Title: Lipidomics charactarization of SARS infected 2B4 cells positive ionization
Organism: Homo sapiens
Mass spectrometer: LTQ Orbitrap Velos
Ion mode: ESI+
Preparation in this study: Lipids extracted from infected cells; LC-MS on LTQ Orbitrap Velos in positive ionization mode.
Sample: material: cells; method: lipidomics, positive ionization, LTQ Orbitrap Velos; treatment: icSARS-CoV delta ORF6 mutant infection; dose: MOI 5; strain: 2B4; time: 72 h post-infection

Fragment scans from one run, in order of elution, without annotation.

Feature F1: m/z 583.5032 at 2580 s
171.110 5
201.076 4
203.140 10
261.221 5
267.200 8
269.204 23
271.257 4
277.198 6
279.238 100
285.158 14
287.249 7
425.377 6
471.321 4
491.502 18
509.507 8
527.341 37
547.519 6
565.510 32

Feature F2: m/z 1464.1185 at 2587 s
703.641 6
704.627 90
718.615 13
730.557 6
734.691 5
760.617 100
761.690 14
774.635 13
887.772 5
943.691 19
944.646 17
1405.167 5

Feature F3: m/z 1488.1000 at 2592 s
307.998 7
693.630 19
718.608 15
726.581 25
730.780 9
733.022 9
734.718 13
742.572 10
744.695 100
758.684 9
770.738 24
784.619 11
791.555 6
868.718 10
884.790 40
885.707 20
910.678 61
911.774 46

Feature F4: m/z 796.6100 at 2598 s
184.027 100
185.017 29
186.044 9
655.591 5
779.449 11

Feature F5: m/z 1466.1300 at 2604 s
704.614 10
705.613 21
706.592 91
720.641 12
732.598 25
734.630 21
735.658 5
760.605 100
761.629 27
762.656 13
774.623 17
889.715 4
917.663 7
918.728 5
943.756 16
944.704 13
945.724 4
1407.115 9

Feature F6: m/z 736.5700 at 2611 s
184.032 100
185.022 30
186.018 13

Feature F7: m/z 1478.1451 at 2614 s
692.624 9
693.537 6
718.573 100
719.608 91
732.703 11
733.538 9
735.648 10
744.618 11
745.585 12
760.616 69
761.601 67
774.641 13
775.677 16
786.667 4
787.621 6
943.779 6
944.765 12
1420.221 11

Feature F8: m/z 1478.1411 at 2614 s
692.663 7
717.635 5
718.583 100
732.683 10
734.516 9
744.586 10
760.575 60
761.628 5
774.670 11
786.638 5
901.682 4
943.645 9
1419.112 5

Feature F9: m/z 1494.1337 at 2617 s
734.572 93
748.542 11
760.590 100
761.622 4
774.586 14
917.606 5
943.669 5
1435.168 6

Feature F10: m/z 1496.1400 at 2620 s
734.599 55
735.616 96
736.615 44
748.579 6
749.631 15
750.630 7
760.612 56
761.622 100
762.612 61
774.701 9
775.678 14
776.685 10
918.705 5
944.741 6
945.708 4
1437.113 11

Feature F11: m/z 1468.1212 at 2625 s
706.621 4
707.566 5
708.599 6
734.559 90
735.577 100
736.729 3
748.575 14
749.570 16
761.613 5
762.673 6
917.682 5
918.686 5
1409.993 8

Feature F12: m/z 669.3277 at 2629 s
277.249 9
295.253 83
339.971 25
652.241 100

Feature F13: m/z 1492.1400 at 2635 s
705.783 3
706.640 20
731.670 9
732.573 100
734.682 5
746.590 10
758.642 6
760.582 99
761.667 9
762.640 4
774.574 12
786.654 21
787.562 3
943.645 12
944.679 7
1433.119 6

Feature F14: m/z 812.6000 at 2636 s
184.015 100
185.016 15
186.004 3
627.555 13
752.535 4

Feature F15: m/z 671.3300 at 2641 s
277.347 4
295.250 53
296.277 17
297.241 19
340.048 9
341.073 5
342.015 13
652.950 5
654.358 100

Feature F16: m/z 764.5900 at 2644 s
184.008 100
185.001 46
186.020 50
187.015 13
378.250 4
379.251 4
609.521 9
623.511 57
705.489 6
721.424 3
746.635 4

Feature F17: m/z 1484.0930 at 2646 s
722.599 31
734.726 45
735.605 53
736.615 47
742.500 20
744.787 11
747.694 18
748.681 57
749.736 100
750.695 21
763.754 26
764.677 18
766.697 26
768.776 23
794.766 37
976.782 12
1424.107 13
1425.276 28

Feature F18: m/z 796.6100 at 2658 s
183.995 100
184.994 10
655.543 19

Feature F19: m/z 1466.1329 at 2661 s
705.783 8
706.612 100
720.642 14
732.640 16
734.626 11
748.588 3
760.611 89
761.602 10
774.705 14
889.626 4
943.746 13
944.735 4
1407.246 7

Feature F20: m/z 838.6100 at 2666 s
184.013 100
184.998 25
186.025 7
653.578 62

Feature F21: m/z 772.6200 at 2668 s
184.004 100
184.997 16
185.989 6
603.560 5
631.517 5
729.487 24

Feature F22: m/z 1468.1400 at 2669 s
706.613 34
707.565 51
708.541 19
721.746 6
732.645 6
733.715 13
734.609 100
735.715 10
748.647 17
760.741 26
761.647 38
762.694 28
775.711 10
776.643 5
917.439 6
944.725 5
945.726 6
1409.223 10

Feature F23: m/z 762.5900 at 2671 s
184.021 100
185.008 29
186.009 12
378.249 19
385.246 7

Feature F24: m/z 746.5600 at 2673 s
183.996 100
184.979 6
577.501 7
603.565 7
604.559 9
605.527 81
606.211 3
703.455 16

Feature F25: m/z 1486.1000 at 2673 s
690.532 13
692.650 40
706.722 35
716.696 31
718.538 88
719.766 15
732.641 30
736.884 16
744.710 27
758.813 15
768.676 100
770.726 75
780.558 48
782.693 22
793.977 13
794.703 91
795.833 15
796.795 19

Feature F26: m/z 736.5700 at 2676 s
184.016 100
185.006 30
186.009 14

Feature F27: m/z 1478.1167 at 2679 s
692.566 7
716.545 5
717.666 5
718.636 100
719.484 3
732.576 18
734.580 6
744.549 10
746.587 4
760.586 73
761.602 5
774.596 18
786.604 8
901.726 5
943.621 10
1419.181 7

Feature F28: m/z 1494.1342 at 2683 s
732.594 9
733.722 17
734.596 85
748.612 13
760.589 100
761.594 11
762.592 6
774.611 15
917.728 6
943.775 5
1435.141 7

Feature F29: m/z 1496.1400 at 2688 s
733.651 4
734.588 50
735.600 93
736.652 47
748.632 11
749.575 10
750.611 8
760.613 48
761.616 100
762.591 69
774.590 9
775.604 12
776.723 9
918.732 6
919.738 3
944.710 5
945.616 4
1436.954 12

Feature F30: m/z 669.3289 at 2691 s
277.309 9
295.265 79
339.984 22
652.248 100

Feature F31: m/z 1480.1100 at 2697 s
692.574 8
706.593 14
718.615 41
719.615 81
720.604 100
732.572 38
733.686 9
734.617 21
746.670 20
748.628 24
760.607 75
761.571 66
762.674 31
774.676 31
775.694 11
788.711 11
944.688 8
1421.211 17

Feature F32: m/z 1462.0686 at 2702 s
577.550 16
603.641 51
690.674 14
692.641 44
704.717 17
706.556 17
718.649 64
730.638 22
732.662 49
744.596 100
756.645 14
758.765 46
760.680 15
770.734 65
772.661 16
884.809 15
885.643 34
1403.471 15

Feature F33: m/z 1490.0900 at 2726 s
703.576 11
704.656 22
716.610 9
718.726 17
730.557 100
732.574 36
734.708 15
744.606 12
746.672 8
758.551 42
760.655 94
770.491 8
772.668 18
774.697 19
786.624 36
787.601 15
969.692 16
970.686 44

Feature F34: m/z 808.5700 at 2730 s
184.014 72
625.558 20
653.561 6
749.535 100
750.552 3

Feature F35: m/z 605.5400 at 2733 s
134.990 8
137.058 4
149.050 7
151.081 6
165.163 5
247.194 21
248.183 16
249.196 8
265.201 100
266.195 76
267.204 38
321.257 18
322.340 14
323.240 9
530.591 10
531.538 25
548.679 5
549.394 21

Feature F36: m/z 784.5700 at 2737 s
184.021 100
185.003 6
601.593 3
724.511 18
725.518 18

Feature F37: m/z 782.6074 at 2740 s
183.985 99
599.512 18
627.541 3
641.575 9
723.474 100
724.329 4

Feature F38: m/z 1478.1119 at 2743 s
692.634 10
717.673 5
718.621 100
732.629 16
734.633 6
744.652 10
760.622 71
761.728 3
762.629 5
774.686 13
786.755 12
943.725 7
1419.187 7

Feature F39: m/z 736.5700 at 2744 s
184.000 100
184.992 31
186.002 13
378.252 5
718.514 3

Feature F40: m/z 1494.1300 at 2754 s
732.553 6
733.628 14
734.601 84
748.623 13
760.599 100
761.601 16
762.626 6
774.614 12
775.605 4
917.709 4
943.701 10
944.660 6
1435.131 8

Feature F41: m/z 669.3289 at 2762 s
277.256 9
295.243 93
339.996 28
557.473 4
613.460 38
652.227 100

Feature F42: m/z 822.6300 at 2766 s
184.012 100
185.004 10
681.586 17
763.525 11

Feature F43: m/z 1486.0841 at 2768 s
692.600 33
716.785 26
718.519 93
719.405 8
732.962 22
733.748 10
738.379 10
742.732 30
744.583 37
758.741 10
766.886 10
768.656 100
769.649 21
770.823 14
794.729 40
796.668 15
927.738 12
1427.406 40

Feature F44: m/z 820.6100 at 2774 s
184.002 100
185.012 11
185.973 3
551.325 5
552.355 3
554.314 5
679.576 55

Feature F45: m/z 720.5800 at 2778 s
184.018 100
185.018 16
186.027 6
280.273 3
578.571 4
579.552 29

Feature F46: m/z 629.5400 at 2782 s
203.133 4
269.254 4
270.178 5
271.191 5
341.268 69
342.265 100
343.267 61
345.304 9
611.438 3
629.546 19

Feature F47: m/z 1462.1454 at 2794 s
718.562 97
732.568 12
744.594 100
758.692 11
901.614 7
927.655 7
1403.085 6

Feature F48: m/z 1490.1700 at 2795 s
718.583 5
719.689 8
720.675 5
744.617 87
745.618 98
746.615 100
758.717 12
759.632 14
760.636 14
770.693 6
771.638 10
772.648 10
927.801 6
928.697 7
929.682 7
1431.187 10

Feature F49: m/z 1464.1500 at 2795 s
718.611 74
719.609 81
720.612 47
732.692 13
733.625 11
734.695 8
744.608 52
745.609 89
746.617 100
758.666 7
759.672 14
760.658 14
901.722 6
902.739 5
903.770 6
928.767 6
929.783 6
1405.234 11

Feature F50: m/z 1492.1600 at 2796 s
718.570 82
732.628 26
744.574 33
745.614 15
746.573 26
747.644 16
748.647 35
758.662 9
760.645 16
774.578 100
775.494 5
788.696 10
901.585 6
957.700 6
1433.182 9

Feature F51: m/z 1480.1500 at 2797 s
718.583 54
719.577 76
720.604 61
732.679 10
733.644 13
734.628 20
735.573 19
736.588 10
744.627 10
745.625 19
746.624 27
760.603 61
761.612 100
762.592 62
774.644 19
775.653 15
776.687 13
1421.118 13

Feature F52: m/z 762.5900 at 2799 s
184.008 100
185.007 29
185.996 11
378.338 3

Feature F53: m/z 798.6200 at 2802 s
184.036 100
185.032 24
186.048 7
657.587 4
738.550 9
739.532 15

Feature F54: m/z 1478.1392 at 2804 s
718.595 92
732.618 15
734.598 20
744.631 20
745.616 4
746.642 4
748.734 3
758.611 4
760.601 100
761.292 5
774.631 15
901.745 6
943.675 8
1419.106 7

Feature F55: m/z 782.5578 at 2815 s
184.033 31
599.537 9
627.568 100
641.573 9
723.510 50

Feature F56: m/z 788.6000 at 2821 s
183.997 100
184.988 24
185.977 8
603.534 18

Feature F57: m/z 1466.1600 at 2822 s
718.585 44
719.606 49
720.643 63
721.600 15
722.612 6
732.644 11
733.688 10
734.617 13
745.630 10
746.627 86
747.635 100
748.633 68
760.614 21
761.625 12
762.631 9
903.733 6
931.682 6
1407.092 15

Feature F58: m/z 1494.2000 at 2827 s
718.639 6
719.611 7
720.592 12
734.649 14
745.619 5
746.626 67
747.617 100
748.623 71
749.688 9
760.599 24
761.611 18
762.696 13
774.609 12
775.598 9
776.567 5
930.682 7
931.698 7
1435.245 9

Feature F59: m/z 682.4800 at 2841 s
264.237 77
266.283 4
280.320 4
345.204 6
400.356 4
490.573 7
502.522 100
504.539 12
520.618 34
536.576 27
558.542 28
595.052 5
626.524 6
651.292 5
664.617 10
665.562 15
673.555 8
674.492 4

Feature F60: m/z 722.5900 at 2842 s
184.013 100
185.010 32
186.015 13
364.228 3
663.447 32

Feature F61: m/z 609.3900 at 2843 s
355.064 18
496.290 4
497.289 9
552.386 24
553.326 100
553.950 6

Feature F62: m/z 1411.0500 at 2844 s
651.440 26
690.752 9
692.543 100
693.546 79
704.599 11
705.592 7
706.541 7
718.662 31
719.533 15
721.657 31
733.836 18
734.765 14
761.698 8
774.593 9
842.962 18
876.797 22
901.743 13
913.786 13

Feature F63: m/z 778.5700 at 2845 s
385.276 4
386.274 8
387.301 5
389.332 38
390.278 100
392.289 16
393.288 20
394.288 11
637.573 7
760.573 19

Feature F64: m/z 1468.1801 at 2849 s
720.614 52
721.581 81
722.588 42
734.643 11
735.605 14
736.531 8
746.609 48
747.623 100
748.618 56
749.627 3
760.568 7
761.606 16
762.607 8
904.775 6
905.766 4
930.688 7
931.663 6
1409.076 11

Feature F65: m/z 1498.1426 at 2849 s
722.662 54
723.777 31
744.643 29
748.801 100
749.743 52
750.666 77
751.584 28
763.811 36
764.808 48
766.569 25
775.606 47
776.872 32
792.696 28
795.701 33
931.809 30
1124.876 24
1438.808 25
1439.444 29

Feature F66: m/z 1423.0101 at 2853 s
703.655 43
704.540 8
705.616 42
717.688 7
719.428 43
720.662 100
732.521 8
733.559 8
745.832 7
746.714 12
859.775 12
874.888 6
901.715 30
903.155 44
903.854 55
905.350 10
1364.154 12
1405.053 6

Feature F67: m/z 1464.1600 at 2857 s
718.601 56
720.609 41
732.601 11
734.619 5
744.603 27
745.605 4
746.640 100
758.620 5
760.653 11
901.629 6
927.696 4
929.660 5
1405.119 6

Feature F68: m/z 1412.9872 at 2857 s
679.678 7
691.536 8
692.596 100
693.698 74
694.443 15
695.414 12
706.016 5
720.726 75
721.703 52
722.442 11
723.730 9
734.803 6
735.524 23
804.847 8
825.117 6
875.645 4
904.798 9
1268.758 8

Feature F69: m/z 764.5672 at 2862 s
184.031 31
185.063 7
186.096 13
373.323 5
378.274 100
387.320 55
392.354 20
404.266 11
406.320 10
579.562 5
623.546 51
663.568 7
721.543 3
746.577 25

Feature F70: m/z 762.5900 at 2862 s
184.018 100
185.001 27
186.022 12
378.264 4
577.559 5

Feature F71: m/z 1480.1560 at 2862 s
719.818 7
720.615 100
733.694 3
734.602 28
746.557 30
747.652 5
748.606 7
760.582 61
761.675 6
774.635 16
943.656 10
1421.197 8

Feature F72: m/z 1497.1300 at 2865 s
721.635 15
722.620 25
723.670 11
735.682 12
736.641 17
746.756 24
747.647 65
748.609 100
749.613 74
750.712 63
751.602 26
761.668 21
762.663 29
763.663 19
775.626 14
776.648 21
777.742 10
1438.261 14

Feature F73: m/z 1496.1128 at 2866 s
720.683 8
721.609 18
722.660 18
746.669 32
747.618 64
748.650 100
749.610 64
750.675 26
761.655 19
762.653 29
763.761 13
764.742 8
774.725 11
775.682 15
776.669 9
931.831 8
932.782 11
1437.306 15

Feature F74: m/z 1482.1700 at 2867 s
720.624 56
721.619 100
722.620 57
734.664 19
735.681 28
736.591 15
746.617 18
747.630 36
748.637 21
760.616 42
761.593 70
762.590 45
774.653 7
775.631 15
776.632 10
944.754 11
945.714 8
1423.089 14
